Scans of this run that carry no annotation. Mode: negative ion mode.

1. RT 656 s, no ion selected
Mass;RelativeIntensity
545.5;100.0

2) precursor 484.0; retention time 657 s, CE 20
Mass;RelativeIntensity
483.9;100.0
311.2;45.7
320.0;32.9
340.0;27.1
404.0;26.2
298.0;24.3
423.9;22.4
379.9;20.5
484.3;18.6
355.9;16.2
464.0;15.7
318.1;15.2
364.0;15.2
443.9;14.8
310.1;13.3
360.0;11.9
383.9;11.9
149.1;11.4

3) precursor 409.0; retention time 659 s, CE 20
Mass;RelativeIntensity
408.9;100.0
388.9;39.9
304.9;34.0
368.9;29.1
349.0;23.4
329.0;14.1
325.0;9.6
340.9;9.6
321.1;7.9
309.0;6.6
317.1;6.3
245.0;5.5
189.0;3.8
281.0;3.7
323.0;3.7
301.0;3.6
302.9;3.4
241.0;2.7

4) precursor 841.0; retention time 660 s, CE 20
Mass;RelativeIntensity
840.8;100.0
656.8;67.2
616.9;57.7
636.9;51.5
576.9;48.9
696.9;42.8
780.9;39.7
720.8;34.9
378.9;34.1
660.8;33.2
530.9;32.7
499.0;32.3
760.8;32.3
407.0;31.9
512.9;31.9
596.9;30.6
502.9;30.1
700.9;30.1

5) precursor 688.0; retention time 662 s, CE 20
Mass;RelativeIntensity
473.2;100.0
687.9;59.9
688.3;33.5
503.9;30.2
391.0;28.1
463.9;27.7
647.8;27.3
523.9;26.0
370.9;24.4
340.9;24.0
667.8;23.1
350.9;22.7
323.0;21.5
627.9;21.5
543.9;20.7
485.8;19.8
607.9;19.8
453.8;19.4

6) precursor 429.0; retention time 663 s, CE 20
Mass;RelativeIntensity
428.9;100.0
369.0;44.7
388.9;34.5
408.9;31.8
305.0;23.0
325.0;19.0
349.0;19.0
329.0;15.3
345.0;14.3
341.0;13.4
323.0;12.2
301.0;12.0
284.9;9.1
321.0;8.2
343.0;8.1
429.3;7.3
307.0;7.0
302.9;6.7

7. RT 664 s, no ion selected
Mass;RelativeIntensity
403.8;100.0
491.0;72.0
737.1;72.0
446.7;36.0

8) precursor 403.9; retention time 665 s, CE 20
Mass;RelativeIntensity
404.0;100.0
364.0;33.9
384.0;29.4
344.0;25.2
304.1;15.1
324.0;14.8
320.0;14.0
300.0;11.8
125.1;11.2
318.0;9.8
356.0;9.2
340.0;9.0
147.0;6.7
386.0;6.2
376.0;5.9
316.0;5.6
189.0;5.3
336.0;5.3

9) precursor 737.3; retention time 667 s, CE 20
Mass;RelativeIntensity
676.8;100.0
696.9;99.4
464.9;81.3
636.9;68.1
572.9;63.2
552.9;62.5
596.9;61.8
432.9;59.7
452.9;59.7
472.9;59.7
337.0;54.9
656.9;52.1
487.0;51.4
492.9;50.7
512.9;50.0
528.9;49.3
367.0;47.2
488.9;45.9

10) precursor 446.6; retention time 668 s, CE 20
Mass;RelativeIntensity
446.9;100.0
406.9;38.2
426.9;29.8
303.0;28.7
386.9;26.2
323.0;25.7
366.9;24.5
346.9;20.5
341.0;12.9
343.0;11.9
319.0;11.7
363.0;11.5
283.0;11.2
359.0;10.0
301.0;9.9
383.0;9.7
339.0;9.5
361.0;9.5

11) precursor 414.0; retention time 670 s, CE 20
Mass;RelativeIntensity
413.9;100.0
373.9;29.8
393.9;27.2
353.9;26.4
395.9;22.5
131.0;20.2
314.0;19.1
310.0;12.6
330.0;11.8
303.0;10.2
306.1;10.2
334.0;9.7
414.3;8.9
308.0;8.6
290.0;7.6
365.9;7.6
350.0;7.3
394.3;7.3

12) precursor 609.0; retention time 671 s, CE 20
Mass;RelativeIntensity
608.9;100.0
528.9;49.7
384.9;36.6
488.9;36.6
444.9;34.9
568.8;34.5
424.9;33.4
563.2;31.7
404.9;25.7
588.9;25.7
366.9;22.9
307.1;21.5
334.9;21.5
468.9;21.5
548.8;20.4
508.9;19.0
379.0;18.0
343.0;17.2

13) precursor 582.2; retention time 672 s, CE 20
Mass;RelativeIntensity
305.0;100.0
581.9;85.5
418.0;41.0
481.9;41.0
561.9;41.0
501.9;37.6
368.0;31.2
376.0;25.4
521.9;24.9
438.0;23.7
325.0;22.5
330.0;20.8
345.0;20.8
541.9;20.8
375.0;20.2
378.0;20.2
372.0;19.1
384.0;19.1

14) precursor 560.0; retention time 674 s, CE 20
Mass;RelativeIntensity
439.9;100.0
415.9;88.6
539.9;88.6
356.0;82.9
499.9;82.9
519.9;77.1
559.9;74.3
222.9;60.0
283.0;57.1
397.9;57.1
255.0;48.6
375.9;45.7
372.1;42.8
399.9;42.8
263.1;40.0
308.0;37.1
318.0;34.3
370.1;34.3

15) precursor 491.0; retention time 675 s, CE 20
Mass;RelativeIntensity
490.9;100.0
450.9;37.0
367.0;29.7
430.9;29.0
470.9;28.2
347.0;18.8
410.9;17.6
390.9;16.7
387.0;15.8
343.0;15.4
307.0;13.2
319.0;12.3
327.0;11.7
371.0;11.5
317.0;10.2
303.0;9.9
351.0;9.3
402.9;9.3

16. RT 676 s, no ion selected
Mass;RelativeIntensity
459.0;100.0
426.0;50.0
666.2;50.0
445.2;44.4
496.6;33.3
594.3;33.3
807.5;11.1

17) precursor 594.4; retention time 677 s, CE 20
Mass;RelativeIntensity
574.9;100.0
430.9;84.0
554.9;79.6
494.9;78.8
534.9;78.8
450.9;73.7
390.9;66.4
343.0;65.0
514.9;65.0
317.0;61.3
410.9;59.9
387.0;54.8
474.9;53.3
470.9;50.4
362.9;48.2
402.9;47.5
436.9;46.0
341.0;44.5

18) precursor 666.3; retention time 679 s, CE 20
Mass;RelativeIntensity
379.0;100.0
377.0;89.5
565.9;71.9
605.9;59.7
383.0;57.9
487.0;57.9
435.1;52.6
393.0;50.9
322.0;49.1
480.9;49.1
327.0;47.4
498.1;43.8
369.0;42.1
414.0;42.1
417.0;40.4
606.1;38.6
387.1;36.8
471.9;36.8

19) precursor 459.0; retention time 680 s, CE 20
Mass;RelativeIntensity
458.9;100.0
438.9;40.1
418.9;33.8
379.0;33.6
399.0;22.9
355.0;22.7
315.0;22.6
331.0;21.2
333.0;14.1
374.9;14.1
335.0;13.9
359.0;13.5
329.0;12.7
371.0;11.9
440.9;11.7
291.0;10.4
311.0;9.5
313.0;8.9

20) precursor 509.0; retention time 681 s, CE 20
Mass;RelativeIntensity
508.9;100.0
468.9;30.0
488.9;28.9
448.9;25.1
408.9;24.3
385.0;22.5
365.0;17.7
429.0;17.5
509.3;16.6
389.0;14.9
344.9;14.5
305.0;14.3
321.0;13.7
402.9;13.2
405.0;12.9
334.9;12.5
325.0;11.5
348.9;10.8

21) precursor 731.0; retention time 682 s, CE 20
Mass;RelativeIntensity
730.9;100.0
527.0;66.9
650.9;66.2
710.9;56.6
670.9;52.9
483.0;46.3
506.9;44.8
546.9;36.0
486.9;35.3
731.4;33.8
610.8;33.1
396.9;30.2
417.0;27.9
458.9;27.9
501.0;27.9
555.0;27.9
301.1;25.7
566.9;25.0

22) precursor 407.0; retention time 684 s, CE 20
Mass;RelativeIntensity
407.0;100.0
347.0;37.2
386.9;36.4
366.9;35.0
318.9;18.0
327.0;13.0
307.0;12.7
343.0;10.8
387.3;10.6
299.0;10.3
323.0;8.5
321.0;8.4
339.1;7.5
283.0;7.3
300.9;7.0
274.9;6.8
303.0;6.0
388.9;4.8

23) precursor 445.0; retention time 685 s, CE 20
Mass;RelativeIntensity
444.9;100.0
384.9;35.1
424.9;29.2
365.0;26.8
404.9;26.4
301.0;25.3
345.0;24.0
341.0;15.7
321.0;13.7
377.0;13.2
305.0;11.9
325.0;10.4
361.0;9.9
319.0;8.5
354.9;8.5
299.0;8.2
352.8;7.7
338.9;7.2

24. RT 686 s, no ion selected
Mass;RelativeIntensity
737.2;100.0
886.2;11.6
431.2;3.6
450.4;3.6

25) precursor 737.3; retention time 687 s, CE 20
Mass;RelativeIntensity
283.2;100.0
282.2;41.4
267.3;6.9
696.8;5.5
283.7;4.7
551.0;3.1
284.1;2.9
266.7;2.4
450.9;2.4
472.9;2.4
488.9;2.2
282.6;2.0
357.0;2.0
402.9;2.0
407.0;2.0

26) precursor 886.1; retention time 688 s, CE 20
Mass;RelativeIntensity
886.3;100.0
419.2;29.0
420.2;21.5
582.2;19.4
304.2;13.7
303.2;13.2
581.2;9.9
439.1;4.1
600.2;3.9
599.2;3.7
602.1;3.1
298.0;2.8
297.2;2.6
601.2;2.6
298.1;2.2
419.6;2.1
437.2;1.3
259.2;1.2

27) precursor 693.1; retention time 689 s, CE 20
Mass;RelativeIntensity
692.9;100.0
448.9;53.6
652.9;40.5
528.9;37.3
508.9;35.3
468.9;33.3
409.0;30.7
513.0;30.1
632.8;28.8
313.1;27.4
612.9;27.4
384.9;26.8
592.9;26.8
506.9;25.5
568.8;25.5
548.9;24.8
672.9;24.8
414.9;22.2

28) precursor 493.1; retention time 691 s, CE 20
Mass;RelativeIntensity
492.9;100.0
432.9;55.5
452.9;50.2
472.9;41.4
412.9;39.3
329.0;23.7
393.0;21.9
305.0;21.2
353.0;19.5
349.0;19.3
368.9;17.9
309.1;16.2
366.9;13.7
325.0;13.4
388.9;12.6
345.0;11.8
311.0;11.6
474.9;11.3

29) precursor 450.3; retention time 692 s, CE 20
Mass;RelativeIntensity
193.0;100.0
449.9;89.6
409.9;31.3
370.0;24.9
390.0;24.7
429.9;21.9
213.0;20.7
350.0;18.4
172.1;18.0
306.0;16.3
345.9;11.7
326.0;10.7
430.9;10.0
302.0;9.9
382.0;9.4
347.0;9.3
362.0;9.1
153.0;9.0

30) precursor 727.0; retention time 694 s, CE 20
Mass;RelativeIntensity
726.9;100.0
646.9;66.7
483.0;63.4
502.9;61.3
706.9;55.9
434.9;43.0
518.9;43.0
492.9;39.8
586.8;39.8
626.8;36.5
389.0;35.5
546.9;35.5
582.9;35.5
542.9;34.4
305.1;33.3
394.9;33.3
727.2;32.3
307.1;31.2

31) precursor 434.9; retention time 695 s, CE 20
Mass;RelativeIntensity
435.0;100.0
374.9;22.8
395.0;18.6
414.9;18.0
335.0;16.4
354.9;15.9
330.9;14.9
311.0;14.5
327.0;9.4
306.9;8.3
315.0;6.7
333.0;5.9
351.0;5.5
365.0;5.4
329.0;4.8
217.0;3.8
288.9;3.4
407.2;3.4

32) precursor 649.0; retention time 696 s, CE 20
Mass;RelativeIntensity
648.9;100.0
608.9;46.0
464.9;42.3
628.9;40.8
424.9;40.4
548.9;39.4
568.9;37.5
504.9;35.2
377.0;34.3
588.9;33.8
357.0;32.9
359.0;32.9
528.8;31.9
544.9;31.9
321.0;26.3
420.9;26.3
482.9;23.9
416.9;21.6

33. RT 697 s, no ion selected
Mass;RelativeIntensity
788.6;100.0
405.1;92.3
763.5;84.6
416.0;30.8
447.7;23.1
832.5;15.4

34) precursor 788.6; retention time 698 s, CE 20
Mass;RelativeIntensity
327.2;100.0
419.1;77.1
281.2;55.7
478.2;35.1
437.2;30.5
283.2;28.2
788.3;25.2
701.3;20.6
377.0;16.0
420.9;13.7
526.9;13.7
417.1;11.5
584.8;9.9
283.5;9.2
728.8;9.2
229.4;6.9
788.8;6.1
442.9;5.3

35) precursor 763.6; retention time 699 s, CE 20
Mass;RelativeIntensity
703.4;100.0
255.2;73.5
763.3;59.2
452.2;52.1
256.2;46.9
453.2;45.9
407.0;33.7
328.2;27.5
389.4;27.5
717.4;25.5
284.3;22.4
564.5;21.4
457.9;20.4
723.8;19.4
257.3;18.4
424.0;18.4
530.0;18.4
327.3;17.3

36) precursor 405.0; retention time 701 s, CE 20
Mass;RelativeIntensity
404.9;100.0
317.0;51.8
325.0;41.7
364.9;38.5
384.9;33.4
345.0;32.7
359.0;30.1
281.0;28.7
304.9;17.8
301.0;13.4
241.0;13.0
387.2;13.0
319.0;11.4
261.0;10.7
337.0;10.6
299.0;8.5
255.0;8.1
172.1;7.7

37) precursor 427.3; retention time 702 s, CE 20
Mass;RelativeIntensity
426.9;100.0
406.9;41.5
386.9;38.7
347.0;30.2
366.9;30.2
343.0;20.7
303.0;19.8
322.9;14.1
301.0;12.0
307.0;10.7
239.0;10.2
341.0;10.1
326.9;8.6
378.9;7.5
299.0;7.3
209.0;6.8
321.0;6.8
297.2;6.7

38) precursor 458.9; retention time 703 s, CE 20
Mass;RelativeIntensity
458.9;100.0
438.9;53.9
418.9;42.3
355.0;39.0
398.9;39.0
359.0;30.1
378.9;26.2
339.0;25.0
391.0;23.8
335.0;22.0
333.0;18.5
253.1;17.6
375.0;17.6
350.9;15.8
311.0;14.9
331.0;13.7
313.0;12.8
314.9;12.8

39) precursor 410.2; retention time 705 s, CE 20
Mass;RelativeIntensity
409.9;100.0
131.1;85.6
389.9;55.9
370.0;35.9
305.9;35.3
329.9;31.7
350.0;17.0
352.9;14.4
246.0;12.7
366.0;12.4
391.1;12.4
309.9;11.8
303.9;10.8
326.3;10.8
302.0;10.5
153.0;10.1
303.1;9.8
364.1;8.8

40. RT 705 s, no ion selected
Mass;RelativeIntensity
408.6;100.0
835.8;27.8
561.8;22.2

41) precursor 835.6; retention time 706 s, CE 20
Mass;RelativeIntensity
835.4;100.0
437.2;94.6
438.2;81.1
420.1;56.7
748.3;40.6
283.3;29.7
419.2;29.7
651.9;28.4
691.9;28.4
349.0;24.3
469.9;24.3
835.8;24.3
588.9;21.6
327.3;20.3
328.2;20.3
686.0;20.3
508.8;16.2
748.7;13.5

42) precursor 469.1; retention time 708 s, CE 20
Mass;RelativeIntensity
468.9;100.0
428.9;77.1
448.9;61.7
305.0;60.3
325.0;55.0
344.9;39.7
389.0;33.5
365.0;30.2
307.0;26.8
408.9;25.8
343.0;23.4
380.9;22.5
349.0;21.1
305.2;20.1
369.0;19.6
404.9;18.7
361.0;18.2
326.9;15.3

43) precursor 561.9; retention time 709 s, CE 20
Mass;RelativeIntensity
561.9;100.0
541.9;61.0
397.9;58.0
418.0;45.1
337.9;44.6
501.9;41.5
521.9;37.9
377.9;37.4
358.0;36.9
352.1;35.4
481.9;27.7
375.9;23.1
441.9;22.0
336.1;20.5
394.0;17.9
318.0;17.4
373.9;16.4
382.0;16.4

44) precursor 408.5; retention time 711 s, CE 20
Mass;RelativeIntensity
368.9;100.0
305.0;97.3
388.9;95.6
349.0;63.8
328.9;52.9
303.0;39.7
309.0;27.8
408.2;27.8
265.0;25.8
321.0;25.8
325.0;21.7
345.0;18.6
341.0;17.6
388.3;16.9
285.0;13.6
301.0;13.6
305.6;13.6
283.0;12.5

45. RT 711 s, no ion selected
Mass;RelativeIntensity
766.3;100.0
805.3;100.0
891.5;100.0
539.7;50.0

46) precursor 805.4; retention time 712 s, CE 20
Mass;RelativeIntensity
745.4;100.0
556.9;64.2
373.0;55.6
331.3;54.3
282.4;42.0
540.9;39.5
580.9;39.5
345.1;37.0
413.2;37.0
624.9;35.8
254.2;34.6
281.4;34.6
375.1;34.6
341.2;30.9
305.0;27.1
409.1;27.1
684.9;27.1
481.2;25.9

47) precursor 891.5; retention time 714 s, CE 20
Mass;RelativeIntensity
871.7;100.0
460.9;71.8
513.9;69.2
298.9;53.9
416.9;51.3
544.9;51.3
369.9;46.1
483.9;46.1
826.9;46.1
516.9;38.5
622.9;38.5
501.0;30.8
576.0;30.8
751.9;25.6
891.3;25.6
304.3;23.1
314.0;23.1
115.0;20.5

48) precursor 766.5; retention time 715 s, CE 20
Mass;RelativeIntensity
303.3;100.0
304.2;87.6
305.3;85.3
766.3;42.9
255.2;30.6
726.9;30.6
478.2;27.6
480.2;19.4
716.3;17.7
281.2;15.9
563.5;15.9
583.1;13.5
560.8;12.9
261.1;12.4
565.0;10.6
687.0;10.6
766.8;10.6
282.2;8.8

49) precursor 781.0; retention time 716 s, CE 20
Mass;RelativeIntensity
780.9;100.0
548.9;78.5
596.8;75.9
557.0;54.4
592.9;50.6
434.9;49.4
340.9;48.1
316.9;40.5
700.8;39.2
500.8;38.0
536.8;38.0
660.9;38.0
760.8;38.0
312.9;35.4
378.0;34.2
368.9;32.9
534.9;32.9
616.9;32.9

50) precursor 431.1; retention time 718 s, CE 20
Mass;RelativeIntensity
430.9;100.0
390.9;39.8
410.9;37.6
307.0;34.6
370.9;28.7
287.0;22.4
350.9;22.2
331.0;20.7
327.0;17.9
323.0;17.5
311.0;13.4
343.0;12.1
302.9;11.0
301.1;10.4
340.9;9.5
305.0;9.3
347.0;9.3
187.2;8.8

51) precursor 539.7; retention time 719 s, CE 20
Mass;RelativeIntensity
539.9;100.0
459.9;53.1
520.0;47.9
374.0;44.8
399.9;41.7
419.9;36.5
539.4;36.5
499.9;32.3
395.9;28.1
356.0;26.0
327.9;25.0
358.0;25.0
332.0;24.0
440.0;22.9
352.0;21.9
321.0;18.8
311.9;14.6
328.9;14.6

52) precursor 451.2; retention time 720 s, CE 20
Mass;RelativeIntensity
450.9;100.0
306.9;55.0
431.0;43.6
391.0;41.2
327.0;40.0
410.9;36.5
350.9;33.9
405.2;31.2
370.9;24.7
299.0;20.3
347.0;19.9
305.0;15.8
345.0;15.6
366.9;15.2
323.0;14.6
331.0;14.6
267.0;14.4
360.9;10.7

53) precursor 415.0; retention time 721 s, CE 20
Mass;RelativeIntensity
414.9;100.0
394.9;41.2
355.0;34.6
374.9;32.4
334.9;31.0
311.0;29.0
307.0;14.1
315.0;12.7
291.0;11.6
331.0;11.6
328.9;11.0
327.0;10.5
295.0;9.0
347.0;8.8
251.0;8.6
271.0;7.8
309.0;5.8
267.0;5.1

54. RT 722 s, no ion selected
Mass;RelativeIntensity
746.8;100.0
773.6;47.7
789.1;24.8
412.9;11.8
474.4;6.5
489.2;4.6
763.6;3.9
716.2;2.6

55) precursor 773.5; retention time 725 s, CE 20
Mass;RelativeIntensity
463.2;100.0
462.2;77.6
713.4;43.5
445.2;37.1
773.4;25.0
327.2;23.2
444.2;23.2
328.2;20.8
401.1;15.5
283.2;13.1
402.2;7.7
463.8;6.3
773.8;6.3
609.8;6.0
284.3;5.4
140.0;5.2
550.8;4.8
549.1;4.4

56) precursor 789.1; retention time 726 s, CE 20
Mass;RelativeIntensity
788.9;100.0
564.9;67.5
604.9;55.3
524.9;54.5
668.8;51.2
462.9;44.7
768.9;44.7
520.9;40.6
644.9;40.6
558.8;39.0
584.9;34.2
708.8;33.3
445.0;30.9
542.9;30.1
453.0;29.3
580.9;27.6
476.9;26.0
439.0;24.4

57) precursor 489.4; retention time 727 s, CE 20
Mass;RelativeIntensity
489.2;100.0
359.1;37.2
470.0;21.5
408.9;17.9
428.9;16.4
321.0;13.0
448.9;12.8
389.0;12.1
427.1;11.9
468.9;11.9
383.0;11.5
430.0;10.9
409.9;10.4
283.1;10.2
305.0;10.2
345.0;9.8
365.0;9.1
349.0;8.7

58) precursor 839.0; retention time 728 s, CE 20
Mass;RelativeIntensity
465.2;100.0
793.3;8.8
375.2;6.2
838.9;4.3
447.2;4.2
655.0;4.1
574.9;3.2
401.2;2.9
548.9;2.7
818.8;2.7
839.3;2.6
359.1;2.0

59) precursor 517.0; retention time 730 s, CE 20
Mass;RelativeIntensity
517.3;100.0
516.9;70.7
373.0;32.1
353.0;31.1
436.9;26.7
476.9;24.1
496.9;23.9
416.9;22.7
329.0;22.3
392.9;22.1
456.9;22.0
313.0;15.1
349.0;14.1
333.0;14.0
391.0;13.6
471.3;13.1
413.0;13.0
369.0;12.1

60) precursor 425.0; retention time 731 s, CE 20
Mass;RelativeIntensity
425.3;100.0
424.9;64.6
365.0;43.1
404.9;39.4
385.0;33.9
324.9;19.1
319.0;18.1
345.0;17.3
341.0;13.4
321.0;13.2
379.4;12.8
397.2;12.6
316.9;12.0
356.9;10.8
299.0;10.4
363.3;9.4
205.1;8.3
301.0;7.5

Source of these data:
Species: Mus musculus
Acquired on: ABI Sciex 5500 QTrap
Preparation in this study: Lens homogenized in PBS, chloroform/methanol extraction with NaCl phase separation, dried organic phase reconstituted in chloroform/methanol; reversed-phase C18 LC, negative mode on ABI Sciex 5500 QTrap (EMS with IDA, precursor scans).
Time: embryonic day 18.5
Material: embryonic eye lens
Genotype: wild type
Method: precursor scan 283, negative mode, C18
Sample: sample source: Eye lens tissue
Dataset: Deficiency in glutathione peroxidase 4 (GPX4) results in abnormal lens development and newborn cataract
